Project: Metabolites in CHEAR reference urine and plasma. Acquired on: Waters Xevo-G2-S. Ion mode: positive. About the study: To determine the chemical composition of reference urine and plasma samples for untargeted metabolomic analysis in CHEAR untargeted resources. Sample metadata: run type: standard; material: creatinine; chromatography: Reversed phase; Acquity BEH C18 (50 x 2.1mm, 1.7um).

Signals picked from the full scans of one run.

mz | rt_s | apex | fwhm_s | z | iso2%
587.536 | 256 | 1.7e2 | 7 | - | -
194.112 | 257 | 1.9e2 | 9 | - | -
229.141 | 258 | 4.1e2 | 19 | - | -
103.963 | 258 | 1.8e2 | 9 | - | -
243.290 | 258 | 1.7e2 | 14 | - | -
172.958 | 258 | 1.6e2 | 5 | - | -
112.013 | 260 | 1.7e2 | 12 | - | -
110.516 | 262 | 6.0e2 | 18 | - | -
139.989 | 262 | 2.5e2 | 21 | - | -
103.952 | 262 | 2.3e2 | 11 | - | -
221.020 | 262 | 1.7e2 | 10 | - | -
242.286 | 263 | 1.1e3 | 14 | - | -
109.025 | 263 | 4.0e2 | 26 | - | -
99.514 | 263 | 2.0e2 | 7 | - | -
138.993 | 263 | 1.9e2 | 18 | - | -
279.091 | 264 | 5.0e2 | 7 | 1 | -
110.152 | 266 | 3.5e2 | 9 | - | -
182.963 | 266 | 2.0e2 | 5 | - | -
110.524 | 267 | 8.3e2 | 32 | - | -
103.957 | 269 | 3.9e2 | 11 | - | -
146.976 | 269 | 2.7e2 | 12 | - | -
98.506 | 270 | 5.3e2 | 6 | - | -
111.015 | 270 | 4.2e2 | 9 | - | -
301.081 | 270 | 1.9e2 | 4 | - | -
96.962 | 271 | 2.4e2 | 20 | - | -
110.155 | 272 | 4.5e2 | 52 | - | -
223.992 | 272 | 1.7e2 | 8 | - | -
99.014 | 272 | 1.6e2 | 14 | - | -
111.025 | 273 | 6.6e2 | 5 | - | -
279.090 | 274 | 3.9e2 | 8 | - | -
103.951 | 275 | 2.0e2 | 4 | - | -
111.525 | 275 | 1.9e2 | 5 | - | -
242.285 | 277 | 1.0e3 | 9 | 1 | -
113.961 | 278 | 2.2e2 | 21 | - | -
133.065 | 278 | 2.0e2 | 11 | - | -
178.990 | 278 | 1.7e2 | 10 | - | -
146.980 | 279 | 3.7e2 | 24 | - | -
109.018 | 279 | 2.7e2 | 11 | - | -
102.029 | 279 | 2.6e2 | 30 | - | -
182.961 | 279 | 2.0e2 | 5 | - | -
